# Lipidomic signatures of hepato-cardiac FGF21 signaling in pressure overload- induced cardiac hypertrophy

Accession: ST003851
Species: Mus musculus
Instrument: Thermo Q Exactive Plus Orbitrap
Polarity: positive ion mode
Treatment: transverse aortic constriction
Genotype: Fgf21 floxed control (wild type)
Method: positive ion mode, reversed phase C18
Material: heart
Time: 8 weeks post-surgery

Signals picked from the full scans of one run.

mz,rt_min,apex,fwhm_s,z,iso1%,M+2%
242.150,12.98,4.3e5,15,-,-,-
705.520,13.07,7.9e5,39,-,-,-
573.441,13.07,7.2e5,24,-,-,-
162.112,13.13,7.8e5,83,-,-,-
163.087,13.13,6.2e5,20,-,-,-
183.121,13.13,5.8e5,224,-,-,-
279.182,13.13,4.4e5,41,-,-,-
285.334,13.16,9.0e5,73,-,-,-
396.332,13.16,7.4e5,176,-,-,-
760.693,13.16,6.1e5,7,-,-,-
666.641,13.19,8.2e5,59,-,-,-
834.601,13.19,7.4e5,20,-,-,-
1098.977,13.19,7.4e5,9,-,-,-
155.155,13.19,6.4e5,207,-,-,-
924.648,13.19,5.6e5,20,-,-,-
160.097,13.19,5.1e5,61,-,-,-
193.097,13.19,5.1e5,13,-,-,-
252.179,13.19,5.1e5,13,-,-,-
388.394,13.22,6.9e5,17,-,-,-
170.137,13.22,5.6e5,74,-,-,-
228.179,13.26,7.0e5,316,-,-,-
338.342,13.29,6.8e5,26,-,-,-
321.254,13.29,6.3e5,26,-,-,-
307.202,13.29,5.8e5,63,-,-,-
238.107,13.32,5.7e5,262,-,-,-
253.210,13.38,6.0e5,109,-,-,-
983.877,13.44,9.1e5,37,1,72,-
243.186,13.44,6.0e5,20,-,-,-
163.087,13.44,5.4e5,27,-,-,-
793.574,13.44,5.3e5,20,-,-,-
307.213,13.53,6.2e5,15,-,-,-
159.113,13.56,6.5e5,29,-,-,-
183.157,13.56,5.8e5,16,-,-,-
193.161,13.56,5.7e5,9,-,-,-
279.182,13.56,5.4e5,45,-,-,-
202.180,13.59,5.6e5,85,-,-,-
214.119,13.62,5.7e5,27,-,-,-
238.199,13.65,5.9e5,16,-,-,-
233.129,13.68,5.6e5,23,-,-,-
171.113,13.74,6.2e5,22,-,-,-
